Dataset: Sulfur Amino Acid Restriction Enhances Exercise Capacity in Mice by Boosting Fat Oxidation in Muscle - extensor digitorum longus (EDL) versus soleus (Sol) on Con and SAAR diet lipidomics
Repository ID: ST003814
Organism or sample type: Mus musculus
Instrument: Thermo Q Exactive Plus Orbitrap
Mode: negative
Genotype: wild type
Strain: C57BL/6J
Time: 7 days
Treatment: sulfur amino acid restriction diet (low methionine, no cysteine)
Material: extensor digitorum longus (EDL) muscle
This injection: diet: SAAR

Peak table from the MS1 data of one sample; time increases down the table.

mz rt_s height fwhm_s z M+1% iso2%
631.508 1017 3.7e5 11 1 40 40
551.504 1017 3.1e5 14 1 30 -
706.048 1017 2.9e5 8 1 55 -
904.870 1017 2.0e5 10 - - -
806.597 1018 7.6e5 10 1 59 26
521.530 1018 6.1e5 50 1 39 -
902.855 1018 3.2e5 10 1 49 -
449.436 1018 3.2e5 14 1 30 -
916.701 1018 2.8e5 14 - - -
652.588 1018 2.7e5 8 - - -
786.629 1018 2.4e5 11 - - -
747.479 1018 2.4e5 14 - - -
958.792 1018 2.3e5 10 1 65 -
930.888 1018 2.3e5 10 1 64 -
892.695 1018 2.2e5 31 - - -
860.673 1018 2.0e5 11 - - -
972.806 1018 1.6e5 10 1 92 -
732.633 1018 1.5e5 7 - - -
717.570 1018 1.4e5 15 - - -
509.494 1018 1.3e5 14 - - -
992.814 1018 1.3e5 74 - - -
944.774 1018 1.2e5 6 - - -
585.468 1018 1.2e5 42 - - -
549.561 1020 1.2e6 35 1 40 8
529.462 1020 9.4e5 10 1 41 -
637.542 1020 7.3e5 10 1 47 -
789.769 1020 4.7e5 13 1 61 -
749.588 1020 3.1e5 10 1 60 -
707.236 1020 2.8e5 14 1 49 -
580.568 1020 1.6e5 10 - - -
815.785 1020 1.3e5 38 - - -
945.787 1020 1.2e5 28 - - -
639.631 1021 3.0e5 43 1 52 -
664.625 1021 1.9e5 14 - - -
577.556 1021 1.8e5 25 1 55 -
735.397 1021 1.6e5 8 - - -
850.634 1021 1.5e5 10 - - -
852.769 1021 1.3e5 11 - - -
941.710 1022 2.5e5 15 1 58 -
657.524 1022 1.9e5 10 1 59 -
